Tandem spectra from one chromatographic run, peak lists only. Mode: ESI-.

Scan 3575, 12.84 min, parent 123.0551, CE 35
<Mz>58.029 60.992 64.018 65.013 68.896 81.045 82.029 82.040 90.085 96.044 123.055</Mz>
<h>19 7 9 13 5 98 29 8 5 8 100</h>

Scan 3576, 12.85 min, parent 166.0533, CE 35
<Mz>74.993 79.956 80.964 97.040 122.032 124.051 166.054</Mz>
<h>3 50 4 2 2 3 100</h>

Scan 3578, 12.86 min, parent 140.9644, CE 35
<Mz>63.961 74.993</Mz>
<h>5 100</h>

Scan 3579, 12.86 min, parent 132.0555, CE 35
<Mz>50.002 58.029 64.018 65.013 67.029 74.993 77.013 81.045 88.039 91.029 93.000 105.045 115.003 132.056</Mz>
<h>4 4 5 18 80 24 5 22 19 100 4 34 4 88</h>

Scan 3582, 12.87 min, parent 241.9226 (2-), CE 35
<Mz>52.431 62.874 69.590 74.993 75.293 75.993 77.746 87.957 105.196 105.303 107.651 149.006 202.954 206.412 208.947 215.094 215.944 216.444 219.574 224.943 224.960 226.913 228.933 228.944 229.434 241.923 250.939 254.912 366.625</Mz>
<h>9 7 8 60 8 9 8 10 7 9 9 9 21 8 10 10 45 23 9 10 10 13 100 21 32 99 25 10 10</h>

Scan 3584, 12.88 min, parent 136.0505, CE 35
<Mz>65.013 67.029 75.993 81.044 93.992 94.040 95.024 96.032 109.040 114.940 118.040 121.027 133.984 136.051</Mz>
<h>13 23 12 14 14 17 23 26 34 11 42 13 19 100</h>

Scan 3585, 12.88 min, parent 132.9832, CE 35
<Mz>65.013 74.993 91.029 93.000 106.040 132.983</Mz>
<h>1 10 1 3 1 100</h>

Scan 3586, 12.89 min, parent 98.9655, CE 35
<Mz>57.044 78.985 82.953</Mz>
<h>96 82 100</h>

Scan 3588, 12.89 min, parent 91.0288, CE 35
<Mz>50.002 59.966 64.074 74.990 91.029</Mz>
<h>25 4 4 44 100</h>

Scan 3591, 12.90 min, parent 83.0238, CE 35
<Mz>56.000 65.013 83.024</Mz>
<h>1 1 100</h>

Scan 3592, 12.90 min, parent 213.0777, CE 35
<Mz>63.961 64.969 65.968 66.965 92.049 93.053 136.043 137.046 141.001 142.004 146.097 147.100 148.112 149.116 156.012 157.015 213.078</Mz>
<h>10 20 1 1 3 4 3 1 3 4 1 8 2 12 2 2 100</h>

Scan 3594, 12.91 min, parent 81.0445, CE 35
<Mz>62.963 64.018 65.013 78.958 81.045</Mz>
<h>1 6 19 20 100</h>

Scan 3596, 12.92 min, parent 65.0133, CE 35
<Mz>64.005 64.969 65.013</Mz>
<h>3 1 100</h>

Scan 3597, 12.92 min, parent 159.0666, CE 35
<Mz>61.987 65.013 65.997 66.009 73.888 74.993 76.990 78.918 79.962 81.045 85.028 89.013 90.009 90.970 91.029 93.053 97.028 97.065 105.045 106.040 115.039 115.075 116.024 118.040 119.048 132.019 132.056 132.983 133.040 133.051 133.984 134.981 135.982 139.079 144.043 159.067</Mz>
<h>6 65 6 9 4 70 25 97 4 4 5 10 8 5 16 17 6 6 6 100 7 9 6 38 25 6 64 22 6 4 4 4 20 4 9 89</h>

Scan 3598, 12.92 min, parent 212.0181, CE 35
<Mz>63.961 64.969 92.049 93.033 136.043 141.001 146.097 148.112 156.012</Mz>
<h>47 100 28 4 22 43 37 55 20</h>

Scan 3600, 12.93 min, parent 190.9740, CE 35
<Mz>74.993 90.970 108.056 132.983 150.959 164.939 172.964 190.974</Mz>
<h>1 2 1 2 2 5 1 100</h>

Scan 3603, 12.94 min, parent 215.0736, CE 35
<Mz>64.969 65.957 66.965 74.993 92.049 93.053 132.983 138.039 139.042 142.996 144.000 144.008 147.100 148.961 149.116 158.008 159.011 171.019 174.940 188.954 192.952 192.972 215.074</Mz>
<h>1 12 24 2 2 3 2 3 2 4 4 4 8 14 13 2 2 1 3 1 2 1 100</h>

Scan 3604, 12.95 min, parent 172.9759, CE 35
<Mz>65.013 74.993 90.970 91.029 111.007 119.024 132.056 132.983 133.984 146.035 154.946 172.976</Mz>
<h>5 45 12 4 5 3 10 100 3 7 15 81</h>

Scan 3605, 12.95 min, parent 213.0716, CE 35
<Mz>63.961 64.969 65.968 66.965 92.049 93.053 136.043 137.046 141.001 142.004 146.096 147.100 148.112 149.116 156.012 157.015</Mz>
<h>51 100 7 3 15 17 14 7 19 22 5 38 8 61 8 10</h>

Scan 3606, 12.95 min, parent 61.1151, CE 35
<Mz>60.992</Mz>
<h>100</h>

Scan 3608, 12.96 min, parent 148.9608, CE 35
<Mz>74.993 106.040 148.961</Mz>
<h>56 3 100</h>

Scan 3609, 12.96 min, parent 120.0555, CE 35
<Mz>60.075 61.987 62.909 65.013 65.997 79.029 87.883 93.008 93.033 105.032 120.056</Mz>
<h>1 2 1 4 1 3 1 1 2 1 100</h>

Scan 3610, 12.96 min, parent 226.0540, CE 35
<Mz>57.033 64.969 92.049 141.000 156.012 226.054</Mz>
<h>99 4 8 25 100 58</h>

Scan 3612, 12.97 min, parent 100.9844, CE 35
<Mz>56.995 58.029 60.992 61.949 68.922 73.052 74.993 87.048</Mz>
<h>14 20 15 8 8 7 100 7</h>

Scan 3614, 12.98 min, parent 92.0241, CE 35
<Mz>50.002 65.013 92.024</Mz>
<h>7 100 69</h>

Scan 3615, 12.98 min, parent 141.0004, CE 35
<Mz>63.961 74.993 141.001</Mz>
<h>7 100 6</h>

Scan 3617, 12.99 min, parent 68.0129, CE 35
<Mz>50.002 65.997 68.013</Mz>
<h>34 3 100</h>

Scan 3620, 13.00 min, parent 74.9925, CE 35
<Mz>74.993</Mz>
<h>100</h>

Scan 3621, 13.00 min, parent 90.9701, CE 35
<Mz>50.002 59.966 64.018 71.929 74.990 90.970</Mz>
<h>4 1 1 1 8 100</h>

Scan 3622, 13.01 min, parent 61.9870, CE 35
<Mz>61.987 61.995</Mz>
<h>100 21</h>

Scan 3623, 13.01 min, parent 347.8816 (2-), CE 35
<Mz>54.320 66.471 67.082 69.517 75.774 126.505 174.466 261.713 273.928 277.913 282.920 283.434 286.905 286.920 287.436 290.920 295.424 295.923 296.423 299.397 299.893 299.909 300.408 308.913 309.414 312.389 312.897 313.416 321.903 325.876 334.893 335.393 405.431 455.839 456.420 529.713</Mz>
<h>15 16 18 16 16 22 18 16 52 29 21 29 34 40 23 18 22 52 25 34 41 52 36 70 39 18 100 26 38 22 68 28 18 17 18 20</h>

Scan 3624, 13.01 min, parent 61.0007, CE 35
<Mz>60.992</Mz>
<h>100</h>

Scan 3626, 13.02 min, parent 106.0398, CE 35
<Mz>59.995 64.018 65.013 69.923 79.029 106.040</Mz>
<h>1 12 14 1 1 100</h>

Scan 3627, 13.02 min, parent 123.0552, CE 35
<Mz>58.029 64.018 65.013 66.009 73.947 81.045 82.029 90.908 95.013 96.044 123.055</Mz>
<h>19 10 11 6 5 100 35 5 7 7 89</h>

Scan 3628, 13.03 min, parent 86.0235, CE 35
<Mz>55.181 59.291 63.093 68.233 86.024</Mz>
<h>9 8 7 9 100</h>

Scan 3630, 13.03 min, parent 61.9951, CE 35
<Mz>61.987 61.995</Mz>
<h>100 21</h>

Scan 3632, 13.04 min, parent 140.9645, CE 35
<Mz>63.961 74.993</Mz>
<h>8 100</h>

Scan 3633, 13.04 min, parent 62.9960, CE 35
<Mz>62.996</Mz>
<h>100</h>

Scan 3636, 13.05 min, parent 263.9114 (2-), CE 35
<Mz>60.992 74.993 83.178 90.198 106.757 114.640 143.977 178.051 202.948 203.448 211.963 215.937 216.438 224.455 224.931 224.943 225.442 228.927 229.427 237.421 237.921 237.932 238.433 246.937 250.412 250.910 250.922 251.410 251.423 259.428 259.928 260.427 263.911 272.418 272.916 281.921</Mz>
<h>10 17 7 7 7 7 7 7 26 13 8 61 28 9 15 100 33 19 9 12 26 80 34 18 16 24 96 9 30 28 43 14 25 13 25 9</h>

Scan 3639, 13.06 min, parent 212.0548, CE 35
<Mz>63.961 64.969 92.049 93.033 134.027 136.043 141.001 146.097 148.112 156.012</Mz>
<h>44 100 27 5 4 20 37 33 57 19</h>

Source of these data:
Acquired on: Q Exactive
Run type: blank
Method: HILIC negative mode DDA
Project: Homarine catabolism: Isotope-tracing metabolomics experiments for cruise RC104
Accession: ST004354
